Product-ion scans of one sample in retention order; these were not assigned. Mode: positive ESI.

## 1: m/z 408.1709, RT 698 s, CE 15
strong (over 15%): 107.0832 119.0837 135.0786 163.0720 180.0987 208.0951 253.1142. weak (up to 15%): 78.9843 91.0525 93.0687 105.0684 128.0691 133.0492 133.8566 147.0805 154.0844 161.0559 162.0889 163.0777 164.1011 173.0879 190.0857 193.1902 235.1023 236.0882 237.0855 266.9513 267.9248 271.0890 287.0723 296.1287 307.2224 308.2219 333.1420 346.2764 399.1966.

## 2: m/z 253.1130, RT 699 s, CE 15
strong (over 15%): 67.0825 71.9043 81.0196 98.0664 104.0445 106.9226 111.9350 129.0778 129.9119 131.1521 135.0782 136.0720 136.0835 139.9529 140.8955 141.0371 147.0774 152.1384 169.1202 171.8687 173.1355 178.8924 180.1929 184.9153 185.1131 186.8156 190.0330 199.7940 208.0974 209.9995 221.0401 235.8368 236.7998 236.9450 244.1509 248.0025.

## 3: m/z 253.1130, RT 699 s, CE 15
strong (over 15%): 91.0526 106.0723 111.9883 115.0516 117.0142 117.0694 125.9484 129.9260 137.0952 150.9618 156.0786 158.0818 166.0726 180.0965 180.1032 189.1588 200.8996 205.0595 212.9843 218.9097 232.8962 236.9246.

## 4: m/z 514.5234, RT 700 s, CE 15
strong (over 15%): 129.8263 240.2693 345.8288 422.4634 423.4672 514.5229. weak (up to 15%): 71.0059 90.9672 94.1115 107.1080 117.9318 153.9008 168.9929 176.1028 198.0170 211.1087 227.0051 233.7806 258.1114 268.2401 301.1109 327.3041 343.1235 345.1410 345.1791 355.8155 363.8542 384.6540 396.0600 402.4707 423.1698 423.4812 434.6668 435.1762 468.0102 474.3719.

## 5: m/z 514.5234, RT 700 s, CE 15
strong (over 15%): 422.4641 514.5227. weak (up to 15%): 106.0273 109.0622 152.0644 164.1173 174.0878 182.1886 188.0753 212.2340 222.1637 239.1904 240.2644 240.7829 248.0725 255.1324 279.1461 284.1277 304.7895 310.8326 345.8516 356.1211 362.8586 380.0872 383.1557 408.8466 414.9367 417.1730 423.1540 423.4719 431.1641 438.8377 443.1690 456.1874 458.1009 468.1733.

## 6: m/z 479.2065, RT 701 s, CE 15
strong (over 15%): 73.8856 97.0274 131.0834 188.1068 189.0854 192.8588 223.8121 233.0876 234.1086 234.1333 242.0628 242.1128 251.1340 262.0404 262.1232 270.1131 279.1281 290.1033 305.8057 307.1189 307.1250 308.1052 308.6675 314.1128 314.1552 322.8024 356.7647 356.9398 363.0211 368.0963 376.1437 378.1359 382.1194 397.8068 417.1482 447.1805.

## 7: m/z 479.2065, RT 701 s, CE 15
strong (over 15%): 94.0752 128.0606 147.0423 153.0682 186.0207 189.0871 190.0919 209.2056 216.0992 217.0819 220.0981 234.1087 251.1379 252.1212 261.1175 262.0987 279.1269 280.1298 293.1092 308.1084 308.1283 308.1372 308.2645 317.1287 324.1350 328.1698 339.0934 340.0797 372.1458 373.0143 426.1683 428.1577 429.2228 430.6652 431.1550 441.5062.

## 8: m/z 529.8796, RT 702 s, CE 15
strong (over 15%): 83.0477 106.9228 124.8959 162.0870 182.0755 190.0441 219.0975 243.0207 245.1160 260.1262 309.9780 316.1303 326.8957 347.1516 359.1187 362.8235 377.1515 378.1589 380.1013 394.1996 398.6628 418.2255 420.6923 437.1845 445.1755 463.6821 475.4969 478.6789 479.1470 480.1685 480.7270 481.6789 486.1862 515.7145 516.1863 519.6702.

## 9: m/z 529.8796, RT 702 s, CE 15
strong (over 15%): 161.0564 174.0525 175.0539 230.0457 243.0961 252.8967 260.1043 270.1064 283.1070 287.1352 305.1434 314.3754 331.1085 334.1427 345.8210 359.1713 361.1351 367.1436 378.1559 378.1642 387.1302 396.1570 416.6645 437.6651 442.9469 444.1487 448.1656 471.6703 471.6824 479.5090 483.5324 501.3926 505.2116 515.2057 515.2604 517.9873.

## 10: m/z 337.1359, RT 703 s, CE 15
strong (over 15%): 154.0829 182.0770. weak (up to 15%): 55.0528 60.0312 66.0156 81.0676 84.0881 85.1221 85.9175 88.0183 103.0553 109.0594 112.1207 115.0505 126.0512 126.0892 127.0923 137.0567 167.1071 168.8328 178.9041 179.1103 196.1420 205.0115 224.9960 232.0814 242.2775 251.1411 273.7306 279.1257 279.2468 287.3066 293.2395 300.8757 314.3336 329.7997.

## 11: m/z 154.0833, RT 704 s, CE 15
strong (over 15%): 77.0044 98.0582 128.0601 142.0368.

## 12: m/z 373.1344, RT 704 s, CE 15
strong (over 15%): 70.0131 72.1060 104.0555 105.0447 112.0739 130.0615 141.1091 145.1718 150.0896 160.0416 163.0752 202.1129 204.9658 207.0866 223.0334 230.1124 234.0879 238.7721 239.1757 256.2198 261.0706 276.1006 282.2698 282.3129 298.1185 315.9612 322.2842 322.8854 326.3344 326.8637 328.2442 334.2185 342.1405 357.6652 363.0771 370.7954.

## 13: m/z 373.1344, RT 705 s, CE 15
strong (over 15%): 80.9490 135.0820 140.0752 143.0804 145.1299 147.0080 150.1037 153.0307 162.8517 180.0963 181.1015 185.0585 198.0832 202.0967 207.0870 209.0932 227.0545 227.7873 231.1081 236.1243 243.1555 252.1105 258.8680 282.2737 284.2905 299.1306 315.3810 317.0420 318.3094 332.2213 334.9362 339.8615 353.8383 356.3207 359.1380 373.1325.

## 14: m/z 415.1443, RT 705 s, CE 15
strong (over 15%): 73.9385 81.0683 84.8813 90.1187 107.0469 132.0430 132.8306 142.9499 161.0889 161.0953 174.0340 176.0638 176.1057 203.0757 204.0979 212.0302 226.0503 229.9731 229.9996 233.0907 238.7918 242.0429 249.1201 260.0897 270.8003 285.0899 297.9125 319.6704 330.0035 333.7632 337.1017 349.0680 353.1227 354.2989 362.1241 400.0138.

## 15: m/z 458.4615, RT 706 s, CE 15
strong (over 15%): 58.0639 212.2344 237.0913 366.3986 458.4607. weak (up to 15%): 65.0229 65.9823 70.0816 73.0816 98.0174 133.0546 138.9509 165.8750 169.0629 171.0606 172.1060 184.1100 189.0900 217.0802 222.1617 233.0972 235.1888 260.1003 279.1260 307.1407 322.0999 323.1821 332.1444 333.7455 343.8486 353.1018 353.1967 363.1242 366.4082 367.4057 402.1241.

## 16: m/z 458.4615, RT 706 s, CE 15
strong (over 15%): 189.0865 212.2303 217.0803 274.1092 288.7588 304.0475 341.1302 351.1373 366.4023 367.4023 367.4079 385.1793 386.1154 390.2067 458.4597. weak (up to 15%): 136.8454 150.0175 152.0685 178.1355 201.1259 206.0044 212.0317 228.0657 230.9190 245.0999 252.1295 278.8145 307.1141 319.9710 323.1168 339.0946 343.2310 365.3213 380.1022 401.3028 441.1641.

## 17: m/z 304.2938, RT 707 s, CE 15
strong (over 15%): 91.0529 212.2336 304.2939. weak (up to 15%): 50.0328 83.9876 92.0565 101.9273 104.1118 148.8740 152.8199 155.0523 173.0591 188.0350 192.0950 199.9498 206.9915 208.8864 210.9341 213.2304 213.2357 214.2420 218.0926 218.1151 221.1892 228.0238 231.0491 266.8746 275.0827 281.0708 288.9879 290.8853 291.1265.

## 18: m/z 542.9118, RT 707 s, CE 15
strong (over 15%): 179.0505 195.1012 206.1127 230.1123 234.7405 281.1596 284.1080 301.0976 313.9121 314.1318 319.1617 360.2058 365.1462 377.0610 391.1381 401.8743 404.0748 413.1577 424.4897 432.1860 438.1788 442.2291 457.1727 458.9604 459.9810 461.1763 465.1752 465.7575 470.8633 473.9391 479.1516 486.6870 500.2038 509.1022 525.1732 528.1904.

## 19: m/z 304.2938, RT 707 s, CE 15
strong (over 15%): 91.0529 212.2337 213.2343 304.2932. weak (up to 15%): 95.0711 96.0428 110.0573 129.0668 143.0845 145.0955 147.0776 150.1021 163.9527 174.1800 189.0898 192.0648 201.1084 204.0956 208.8478 213.2607 213.7890 219.0563 221.0735 232.1092 244.9175 247.0088 247.1012 269.0874 290.0267.

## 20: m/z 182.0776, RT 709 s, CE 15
strong (over 15%): 106.5907 115.0533 154.0837 167.0395.

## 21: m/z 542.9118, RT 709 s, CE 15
strong (over 15%): 109.0632 131.0831 144.0915 161.0941 212.8886 231.1144 233.0581 240.2728 253.1288 254.8901 265.0265 279.1359 286.1354 291.2292 303.1968 307.1177 326.1071 328.1127 339.1272 384.1693 402.6551 423.8436 423.8617 427.8429 427.8531 433.1635 449.1452 470.1522 504.1757 512.1473 515.6926 527.8875 529.8681 529.8813 532.2292 538.1448.

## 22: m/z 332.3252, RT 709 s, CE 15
strong (over 15%): 91.0528 240.2641 332.3247. weak (up to 15%): 92.0574 241.2682.

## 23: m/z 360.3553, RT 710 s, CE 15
strong (over 15%): 268.2948 360.3566. weak (up to 15%): 80.0659 81.0689 91.0538 93.0706 96.0422 105.0669 106.0746 109.0276 109.0621 129.9908 146.0211 147.0252 152.1048 155.0816 159.0411 173.0275 178.0865 179.0884 186.9999 187.9206 225.0535 225.0841 227.0657 236.8766 250.0511 259.0614 263.7897 269.2980 272.2121 279.6970 288.1168 301.1536 317.1442 346.3272.

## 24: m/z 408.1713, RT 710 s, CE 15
strong (over 15%): 91.0528 93.0681 107.0832 119.0840 135.0781 136.0828 162.0915 163.0731 166.0837 180.0984 181.1012 191.0668 208.0930 209.0955 225.1209 228.0923 235.1079 236.0872 240.0692 253.1128 258.1009 282.9961 291.0483 301.0692 356.1129 370.7049. weak (up to 15%): 134.1008 143.0850 152.1034 163.0778 181.8028 279.1250 307.1255 310.1079 329.1182 333.7595.

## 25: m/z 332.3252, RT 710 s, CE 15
strong (over 15%): 91.0530 240.2636 332.3253. weak (up to 15%): 58.0652 241.2679 242.2711.

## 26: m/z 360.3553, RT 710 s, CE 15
strong (over 15%): 91.0529 268.2946 360.3554. weak (up to 15%): 65.0385 67.0532 70.0662 82.0630 98.0586 105.0662 107.0844 109.1005 112.0835 131.0297 147.8942 152.0551 164.9187 177.0149 180.0968 181.0831 181.9592 196.1204 223.1003 226.1083 226.9600 228.1444 233.0826 238.0573 253.0822 269.2981 271.2488 272.2520 283.7510 299.0637 309.3832 329.1152 331.2249.

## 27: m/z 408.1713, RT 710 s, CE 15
strong (over 15%): 135.0782 137.0946 152.1010 179.1866 180.0992 190.0830 191.0639 208.0935 223.0404 225.1207 253.1152 286.0677 288.1199 369.2712. weak (up to 15%): 95.0842 110.1017 117.0712 136.0809 145.0614 163.0722 166.0832 172.0742 178.0384 191.8862 207.1117 225.9275 230.0756 236.0887 260.1219 292.9553 296.0592 310.1084 326.0059 331.0887 356.1101 374.1349.

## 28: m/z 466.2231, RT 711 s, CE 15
strong (over 15%): 52.0563 55.0163 81.0684 88.0969 108.0426 110.8774 145.0284 160.0827 180.0996 202.1283 208.0915 208.1100 214.0462 217.0899 236.0883 253.1107 262.0781 277.9596 284.1208 307.2253 322.0683 326.9832 344.0220 358.1105 358.1468 359.1205 362.2698 371.6575 373.1425 399.4330 404.3117 408.1443 426.1797 432.1655 442.0421 442.3340.

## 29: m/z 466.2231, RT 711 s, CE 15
strong (over 15%): 119.0851 135.0776 145.0813 147.0794 149.8169 154.0822 162.0880 172.0744 172.1842 177.0323 178.0836 190.0862 204.1021 207.1006 225.1164 235.1023 253.1123 269.2167 274.1351 281.0314 296.1644 302.1980 303.0910 305.0033 322.6814 328.1332 351.1345 362.8558 374.2544 391.6632 403.4332 424.4658 435.2066 448.3185 450.1683 451.1001.

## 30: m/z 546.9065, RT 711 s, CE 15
strong (over 15%): 126.1103 149.1366 157.9649 159.9311 171.1128 186.0874 274.8126 287.1274 302.8784 305.1418 326.1326 326.8918 328.0621 333.1397 346.1690 354.8211 360.1474 367.8719 382.1615 385.6710 397.9478 421.0947 421.1573 433.7355 436.3124 444.3476 466.1369 468.6758 477.9119 488.1979 494.5949 497.1970 498.1862 498.8403 519.2147 529.8846.

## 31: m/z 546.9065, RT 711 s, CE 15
strong (over 15%): 178.0457 199.1070 202.1121 202.9869 212.0922 215.1076 232.1292 238.2496 243.1000 247.1424 252.9474 270.0732 287.1308 288.1158 298.1073 300.9060 301.0996 303.1358 331.0726 333.1355 351.8688 360.1518 362.1284 370.1497 386.1548 395.1305 404.0748 425.8627 429.2623 440.1388 450.1849 471.6749 484.8537 486.6882 515.7029 529.8859.

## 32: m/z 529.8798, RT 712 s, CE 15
strong (over 15%): 93.0679 104.0494 105.0550 137.0617 173.0937 189.1079 198.0913 225.1692 238.0726 276.1172 301.8853 311.8396 330.1026 367.1241 375.1387 379.1434 381.2822 405.1868 414.1534 415.6539 419.1450 443.6565 444.3336 448.3738 450.0168 451.0065 455.1574 461.1537 462.1583 470.1304 477.4179 479.8459 497.1916 514.2074 514.2220 523.5917.

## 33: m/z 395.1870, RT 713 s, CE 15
strong (over 15%): 57.0218 75.9128 82.9055 95.0565 103.0880 109.1010 110.9501 111.0170 120.9378 129.0779 135.9100 142.0667 153.1010 154.0846 157.9624 173.9475 180.8976 189.7758 194.0798 195.0722 201.0488 216.0854 243.0027 246.1816 254.9034 276.7596 288.0945 294.9290 296.2767 297.0656 302.7759 321.3004 336.1323 368.0261 375.0480 381.4655.

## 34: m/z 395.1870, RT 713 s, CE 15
strong (over 15%): 79.0516 95.0865 106.0268 107.0842 109.0645 115.0523 119.0858 133.0981 153.0335 159.0779 160.1239 165.0910 168.0783 180.8930 182.0753 199.0916 216.1339 217.0772 219.1364 247.0723 254.8963 259.0589 266.9597 267.9219 268.1059 286.2205 294.9017 296.2862 298.2878 302.0785 316.0487 342.1077 378.3064 387.2501 389.9781 392.3340.

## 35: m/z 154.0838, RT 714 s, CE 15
strong (over 15%): 51.0584 58.9423 61.0208 61.9824 64.9454 69.9674 75.9982 85.9571 89.9010 101.1216 106.0639 123.8824 127.9057 128.1632 128.8743 129.0754 133.8788 146.0990 152.0588 154.0870.

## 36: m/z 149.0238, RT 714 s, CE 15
strong (over 15%): 52.7701 55.8165 56.2569 59.7994 77.0253 106.4666.

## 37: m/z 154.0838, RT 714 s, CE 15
strong (over 15%): 98.9349 127.1069 142.0721.

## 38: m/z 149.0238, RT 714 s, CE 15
strong (over 15%): 57.8466.

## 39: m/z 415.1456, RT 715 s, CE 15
strong (over 15%): 107.0707 109.0895 121.0640 136.0752 144.0417 145.8771 146.0987 147.0770 161.0995 162.0504 162.0925 174.0888 190.0827 194.8768 197.8569 204.1023 206.1094 217.0841 218.0754 220.1390 224.0990 231.1065 232.0926 236.0369 240.9392 242.0453 250.0987 260.0503 274.3349 275.7538 279.0830 281.0562 294.0779 300.1484 302.2695 346.9075.

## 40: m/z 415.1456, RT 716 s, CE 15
strong (over 15%): 78.9849 84.0440 94.0701 111.0271 124.0742 155.0435 173.0534 175.0932 176.0178 186.0900 189.0916 200.1078 203.0756 204.0977 232.0909 242.0434 250.1089 251.1394 252.1156 254.8983 260.0827 271.1713 277.1135 278.0960 279.1285 287.1420 294.1396 295.0777 296.9071 297.9119 326.9586 339.0881 352.1137 363.1105 383.1283 397.1284.

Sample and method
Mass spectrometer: Waters SYNAPT G2-S
